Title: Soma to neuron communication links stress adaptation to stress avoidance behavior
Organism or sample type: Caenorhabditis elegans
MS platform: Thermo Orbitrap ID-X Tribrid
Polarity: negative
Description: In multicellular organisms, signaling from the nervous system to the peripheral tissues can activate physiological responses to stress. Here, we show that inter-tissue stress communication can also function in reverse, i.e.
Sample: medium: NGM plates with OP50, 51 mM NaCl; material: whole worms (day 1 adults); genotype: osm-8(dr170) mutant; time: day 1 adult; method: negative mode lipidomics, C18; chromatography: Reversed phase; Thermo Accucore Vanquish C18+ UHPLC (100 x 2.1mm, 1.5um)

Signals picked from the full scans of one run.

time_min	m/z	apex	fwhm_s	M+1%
15.79	830.5905	7.6e4	6	-
15.79	563.3071	6.2e4	17	-
15.79	301.2172	4.6e4	43	-
15.79	339.2174	4.1e4	32	-
15.79	353.3059	3.9e4	33	-
15.79	507.3541	3.6e4	23	-
15.79	339.3268	3.5e4	9	-
15.81	469.3533	7.1e4	35	-
15.81	630.5232	7.0e4	9	-
15.81	908.5600	6.5e4	8	-
15.81	257.2121	4.3e4	46	-
15.81	415.3063	3.9e4	23	-
15.81	499.2909	3.6e4	9	-
15.84	314.0099	5.8e4	41	-
15.84	367.1759	5.4e4	117	-
15.84	573.2915	4.4e4	14	-
15.84	573.3278	4.3e4	32	-
15.84	253.1809	4.2e4	21	-
15.84	448.2268	4.1e4	15	-
15.86	834.6219	1.9e5	6	52
15.86	834.5626	1.4e5	8	-
15.86	702.5161	1.2e5	8	-
15.86	815.5437	6.4e4	12	-
15.86	297.0981	5.5e4	15	-
15.86	497.3844	4.3e4	18	-
15.86	439.3063	4.2e4	20	-
15.86	477.3067	4.0e4	6	-
15.86	446.2475	4.0e4	11	-
15.86	257.0666	3.6e4	18	-
15.89	782.5701	1.6e5	9	-
15.89	325.3111	5.9e4	44	-
15.89	416.0217	5.8e4	66	-
15.89	473.2024	5.3e4	55	-
15.89	393.1763	4.8e4	40	-
15.89	563.2709	4.8e4	46	-
15.89	476.2580	4.3e4	20	-
15.91	421.2440	7.4e4	167	-
15.91	849.6696	7.0e4	8	-
15.91	299.0061	4.3e4	12	-
15.91	281.1758	4.1e4	9	-
15.91	383.3164	4.0e4	8	-
15.91	455.3011	3.7e4	6	-
15.94	689.5680	1.5e5	8	-
15.94	280.2363	4.8e4	40	-
15.94	474.2862	3.7e4	9	-
15.96	802.5960	2.1e5	8	47
15.96	995.6647	6.9e4	9	-
15.96	807.6148	6.3e4	8	-
15.96	402.2212	3.8e4	27	-
15.96	392.2003	3.5e4	11	-
15.99	681.6035	2.1e5	6	-
15.99	934.6533	1.8e5	8	63
15.99	764.5594	1.4e5	6	46
15.99	371.1344	4.0e4	11	-
16.02	317.9767	4.4e4	9	-
16.02	435.1869	4.2e4	21	-
16.04	794.5699	1.7e5	6	-
16.04	510.2190	4.4e4	20	-
16.04	327.1083	4.0e4	15	-
16.07	893.6957	1.8e5	9	54
16.07	680.5831	7.7e4	6	-
16.07	589.3229	5.1e4	23	-
16.09	415.1608	5.7e4	30	-
16.09	485.2753	5.3e4	43	-
16.09	470.1875	5.0e4	18	-
16.09	587.3072	4.7e4	20	-
16.09	436.1821	4.6e4	46	-
16.09	479.2495	4.3e4	14	-
16.09	437.2028	4.1e4	15	-
16.09	408.1509	4.0e4	14	-
16.09	545.3328	3.9e4	27	-
16.09	450.1978	3.9e4	20	-
16.09	373.2594	3.8e4	18	-
16.12	906.6657	1.6e5	9	54
16.12	944.6124	1.3e5	8	-
16.12	943.6717	1.2e5	12	47
16.12	509.2603	7.2e4	38	-
16.12	481.2289	6.1e4	70	-
16.12	589.2864	5.9e4	24	-
16.12	404.2005	5.2e4	44	-
16.12	1008.6570	5.1e4	6	-
16.12	559.2758	4.9e4	12	-
16.12	462.2425	4.7e4	65	-
16.12	372.1743	4.5e4	15	-
16.12	617.3178	4.4e4	21	-
16.12	577.3230	4.3e4	58	-
16.12	559.3485	4.1e4	47	-
16.12	389.1450	4.0e4	70	-
16.12	457.3169	3.9e4	26	-
16.12	302.1690	3.8e4	26	-
16.12	513.2703	3.7e4	14	-
16.12	297.0976	3.5e4	29	-
16.14	830.6294	1.0e5	9	-
16.14	822.5629	9.8e4	14	62
16.14	814.5957	9.4e4	9	56
16.14	585.3284	7.7e4	9	-
16.14	834.6224	6.6e4	6	-
16.14	429.2855	6.2e4	186	-
16.14	415.2699	6.2e4	27	-
16.14	289.9982	6.1e4	131	-
16.14	499.2910	4.9e4	9	-
16.14	467.3740	4.9e4	29	-
16.14	577.2863	4.7e4	21	-
16.14	469.2288	4.4e4	26	-
16.14	436.2268	4.3e4	23	-
16.14	565.2867	4.2e4	14	-
16.17	836.5775	8.3e4	6	-
16.17	639.5201	8.2e4	11	-
16.17	844.6043	6.7e4	11	-
16.17	593.3179	3.9e4	12	-
16.17	498.2190	3.5e4	14	-
16.22	689.5361	1.1e5	29	-
16.24	704.5102	2.1e5	8	-
16.24	811.5940	1.3e5	8	-
16.24	782.5699	1.2e5	6	50
16.24	677.4912	9.6e4	6	-
16.24	358.1949	4.9e4	37	-
16.27	454.1928	4.1e4	9	-
16.29	852.5728	2.2e5	9	51
16.29	816.6554	1.2e5	6	-
16.29	766.5746	1.0e5	8	-
16.29	270.2155	3.9e4	9	-
16.32	975.6990	9.3e4	9	-
16.32	314.0099	4.8e4	35	-
16.32	261.1707	4.4e4	18	-
16.32	295.1550	4.3e4	15	-
16.32	445.1712	4.0e4	18	-
16.32	270.2519	3.8e4	29	-
16.32	358.1587	3.5e4	12	-
16.35	1486.1575	2.4e5	5	78
16.35	886.6530	2.4e5	11	65
16.35	829.5594	1.6e5	9	62
16.35	473.2836	1.4e5	116	-
16.35	805.5701	1.4e5	6	-
16.35	649.5386	1.1e5	8	-
16.35	645.5580	1.1e5	6	-
16.35	906.5806	9.0e4	9	-
16.35	355.1395	7.7e4	24	-
16.35	405.2491	5.3e4	67	-
16.35	311.1135	4.9e4	143	-
16.35	254.2206	4.4e4	41	-
16.35	827.5523	4.2e4	9	-
16.35	258.1427	4.1e4	20	-
16.37	808.5851	1.4e5	8	-
16.37	491.4080	1.1e5	6	-
16.37	353.2694	7.2e4	43	-
16.37	391.2335	6.0e4	116	-
16.37	281.1758	5.6e4	17	-
16.37	392.2004	5.1e4	11	-
16.37	557.2967	4.8e4	9	-
16.37	325.3112	4.6e4	27	-
16.37	402.2211	4.6e4	11	-
16.37	290.9688	4.5e4	12	-
16.37	476.2581	3.9e4	23	-
16.40	759.6009	1.7e5	8	52
16.40	779.5544	1.2e5	6	-
16.40	1462.1500	8.3e4	6	-
16.40	455.3740	4.3e4	8	-
16.40	415.3063	4.3e4	52	-
16.42	880.5648	9.6e4	6	-
16.42	942.6405	5.4e4	6	-
16.45	981.7112	1.3e5	6	-
16.45	844.6067	6.4e4	6	64
16.45	509.2603	5.7e4	139	-
16.45	845.6748	5.6e4	6	-
16.45	443.3012	5.2e4	75	-
16.47	317.9767	5.4e4	18	-
16.47	295.1187	4.0e4	6	-
16.52	833.6736	2.1e5	11	60
16.52	641.5471	8.4e4	6	-
16.52	589.2867	5.9e4	17	-
16.52	689.5359	5.7e4	6	-
16.52	323.1500	5.0e4	24	-
16.52	603.3022	4.8e4	38	-
16.52	309.2798	4.4e4	24	-
16.52	345.1189	4.2e4	23	-
16.52	437.2026	4.0e4	9	-
16.52	258.1063	4.0e4	29	-
16.52	408.1508	4.0e4	18	-
16.55	459.2230	1.5e5	55	-
16.55	489.2701	1.4e5	46	-
16.55	489.2339	1.2e5	82	-
16.55	893.5687	8.6e4	11	-
16.55	591.3388	8.1e4	15	-
16.55	339.1810	6.9e4	73	-
16.55	273.1707	6.8e4	49	-
16.55	416.2368	6.2e4	46	-
16.55	559.2757	6.1e4	44	-
16.55	415.1607	5.4e4	32	-
16.55	513.2703	5.1e4	49	-
16.55	290.1326	4.8e4	18	-
16.55	561.2549	4.7e4	17	-
16.55	376.2055	4.1e4	29	-
16.55	510.2187	4.0e4	18	-
16.57	858.6662	2.2e5	8	59
16.57	791.5549	1.8e5	11	67
16.57	297.0470	1.5e5	6	-
16.57	702.5430	1.4e5	6	-
16.57	754.6187	1.3e5	8	-
16.57	503.2494	1.2e5	11	-
16.57	750.5869	1.1e5	8	77
16.57	575.3074	9.3e4	15	-
16.57	347.2072	8.9e4	53	-
16.57	418.2162	8.1e4	23	-
16.57	535.3122	7.9e4	178	-
16.57	385.2956	7.0e4	72	-
16.57	395.3163	6.8e4	23	-
16.57	529.3016	6.8e4	47	-
16.57	551.2708	6.0e4	94	-
16.57	397.2591	5.1e4	18	-
16.57	340.2935	4.9e4	21	-
16.57	436.1821	4.8e4	34	-
16.57	353.3059	4.6e4	11	-
16.57	455.3375	4.5e4	24	-
16.57	474.2425	4.5e4	27	-
16.57	301.2172	4.2e4	34	-
16.57	498.2192	4.0e4	17	-
16.57	309.1342	3.8e4	11	-
16.57	549.2548	3.7e4	24	-
16.60	766.5751	1.4e5	8	65
16.60	505.2288	6.9e4	41	-
16.60	455.2284	6.0e4	183	-
16.60	559.3122	5.7e4	50	-
16.60	474.2861	5.0e4	30	-
16.60	448.2268	4.9e4	50	-
16.60	435.1870	3.5e4	15	-
16.62	892.5647	1.8e5	12	-
16.62	813.5369	6.7e4	11	-
16.62	411.2022	5.2e4	108	-
16.62	392.2004	3.9e4	27	-
16.65	1370.1552	1.0e5	6	101
16.68	927.6769	1.1e5	6	-
16.70	820.5335	1.2e5	9	55
16.70	686.5932	7.5e4	6	-
16.70	917.5206	4.4e4	6	-
16.70	360.1743	4.2e4	216	-
16.73	715.5514	2.3e5	8	-
16.73	840.5724	2.0e5	6	50
16.73	890.6926	1.8e5	5	-
16.73	723.5344	1.4e5	6	-
16.73	639.5206	5.1e4	8	-
16.73	321.1918	5.0e4	34	-
16.75	519.2446	6.1e4	20	-
16.75	491.2130	4.9e4	50	-
16.75	543.2808	4.4e4	29	-
16.75	258.1063	4.1e4	59	-
16.78	473.2744	9.5e4	14	-
16.78	727.5720	9.0e4	8	-
16.78	549.2916	7.6e4	44	-
16.78	431.2648	7.4e4	56	-
16.78	815.5526	6.7e4	14	-
16.78	459.2961	6.6e4	37	-
16.78	507.2810	5.7e4	32	-
16.78	359.2436	5.6e4	110	-
16.78	425.2905	5.6e4	47	-
16.78	404.2004	5.1e4	38	-
16.78	436.2269	4.5e4	17	-
16.78	288.1169	4.5e4	23	-
16.78	399.3111	4.4e4	9	-
16.78	469.3169	4.4e4	18	-
16.78	589.2863	4.1e4	9	-
16.78	607.3336	3.9e4	17	-
16.78	277.1656	3.7e4	17	-
16.80	798.6447	1.9e5	8	55
16.80	379.1970	1.8e5	23	-
16.80	1490.1533	1.8e5	8	70
16.80	668.5834	1.6e5	6	-
16.80	861.6413	1.5e5	6	-
16.80	491.2495	1.4e5	44	-
16.80	519.2809	1.4e5	79	-
16.80	325.1656	1.3e5	93	-
16.80	503.2860	1.2e5	14	-
16.80	834.6218	1.1e5	6	-
16.80	355.2123	9.4e4	17	-
16.80	427.2699	7.5e4	20	-
16.80	907.5358	7.4e4	8	-
16.80	427.2335	7.2e4	82	-
16.80	376.1691	6.8e4	35	-
16.80	519.3173	6.4e4	44	-
16.80	353.1966	6.3e4	26	-
16.80	455.3375	6.2e4	8	-
16.80	415.2699	6.1e4	15	-
16.80	358.1949	6.1e4	29	-
16.80	261.1706	6.1e4	26	-
16.80	455.2648	6.0e4	72	-
16.80	325.1293	6.0e4	47	-
16.80	445.2804	5.7e4	23	-
16.80	499.2911	5.5e4	44	-
16.80	499.2547	5.4e4	55	-
16.80	405.2491	4.9e4	21	-
16.80	340.2935	4.7e4	23	-
16.80	281.1029	4.6e4	34	-
16.80	397.2956	4.5e4	46	-
16.80	485.2754	4.5e4	35	-
16.80	323.1498	4.5e4	11	-
16.80	607.2971	4.4e4	27	-
16.80	257.2121	4.3e4	18	-
16.80	367.2487	4.3e4	24	-
16.80	253.1808	4.2e4	14	-
16.80	545.3328	4.2e4	15	-
16.80	409.2077	4.1e4	9	-
16.80	523.2758	4.1e4	29	-
16.80	258.1427	4.1e4	35	-
16.83	1484.1399	2.2e5	8	77
16.83	793.5705	2.2e5	9	51
16.83	343.1759	2.1e5	530	-
16.83	415.1971	2.0e5	245	-
16.83	457.2078	8.6e4	12	-
16.83	434.2110	7.3e4	81	-
16.83	575.3438	7.0e4	23	-
16.83	397.3320	6.8e4	30	-
16.83	385.3140	6.7e4	30	-
16.83	427.3063	6.3e4	20	-
16.83	349.1865	6.1e4	61	-
16.83	878.6602	5.8e4	8	-
16.83	1460.1424	5.8e4	6	-
16.83	453.2340	5.7e4	107	-
16.83	471.2960	5.6e4	24	-
16.83	469.3532	5.4e4	32	-
16.83	703.5514	5.4e4	8	-
16.83	274.1013	5.3e4	88	-
16.83	476.2581	5.2e4	29	-
16.83	479.2496	5.1e4	40	-
16.83	294.1791	5.0e4	9	-
16.83	339.2538	4.7e4	21	-
16.83	267.1601	4.6e4	29	-
16.83	369.2280	4.6e4	27	-
16.83	483.3325	4.5e4	15	-
16.83	457.3169	4.5e4	18	-
16.83	605.3179	4.3e4	27	-
16.83	331.2125	4.2e4	30	-
16.83	561.3277	4.1e4	32	-
16.83	372.1743	3.5e4	18	-
16.85	957.6874	2.0e5	9	56
16.85	874.6531	1.2e5	12	87
16.85	848.6372	8.0e4	6	-
16.85	309.2798	5.2e4	23	-
16.85	254.2205	4.7e4	43	-
16.85	402.2212	4.4e4	11	-
16.85	284.1220	4.0e4	11	-
16.85	429.2854	4.0e4	29	-
16.85	319.2125	4.0e4	9	-
16.88	796.5852	1.4e5	6	47
16.88	894.5806	1.4e5	12	49
16.88	300.1532	6.3e4	37	-
16.88	346.1586	5.4e4	49	-
16.88	376.2056	4.3e4	21	-
16.90	454.1927	4.1e4	18	-
16.93	746.5702	1.2e5	6	-
16.93	473.2023	3.4e4	18	-
16.95	893.6674	2.3e5	6	50
16.95	972.6957	2.1e5	6	64
16.95	691.5514	2.0e5	12	-
16.95	866.6481	1.9e5	6	46
16.98	798.5620	6.3e4	6	-
16.98	989.7137	4.2e4	6	-
17.01	838.5933	2.3e5	6	46
17.01	622.5775	1.3e5	8	-
17.01	822.6011	9.4e4	6	-
17.01	309.1344	3.8e4	12	-
17.01	301.0928	3.8e4	27	-
17.03	995.7267	9.1e4	9	47
17.06	692.5547	8.4e4	9	-
17.06	640.5884	6.7e4	6	-
17.08	317.9767	6.1e4	17	-
17.11	859.6901	2.3e5	9	65
17.13	653.5359	2.1e5	9	37
17.13	875.6564	1.3e5	6	-
17.13	708.6141	9.2e4	9	-
17.13	768.5907	5.7e4	9	-
17.13	299.2016	3.6e4	17	-
17.16	828.3916	1.8e5	6	-
17.16	954.6848	9.6e4	6	-
17.16	800.5778	9.2e4	8	-
17.16	884.6740	7.4e4	9	-
17.18	812.6595	2.0e5	6	-
17.18	810.6004	1.5e5	8	61
17.18	906.5803	8.3e4	9	-
17.18	481.2290	6.3e4	218	-
17.18	494.2238	4.7e4	163	-
17.18	563.3071	4.4e4	58	-
17.21	698.5932	2.1e5	8	26
17.21	714.5876	1.5e5	8	-
17.21	710.5936	1.3e5	6	-
17.21	740.6043	1.1e5	6	-
17.21	900.6693	1.0e5	6	-
17.21	712.6091	8.3e4	6	-
17.21	563.2708	6.3e4	56	-
17.21	423.3841	6.0e4	113	-
17.21	289.0307	5.1e4	94	-
17.21	854.6708	5.1e4	6	-
17.21	762.5917	4.6e4	6	-
17.21	297.0973	4.4e4	29	-
17.21	515.3222	3.8e4	8	-
17.23	786.6088	1.8e5	6	-
17.23	682.6303	1.8e5	6	-
17.23	906.8480	1.7e5	8	88
17.23	796.6299	1.6e5	12	51
17.23	846.6040	1.4e5	8	-
17.23	711.5893	1.1e5	9	-
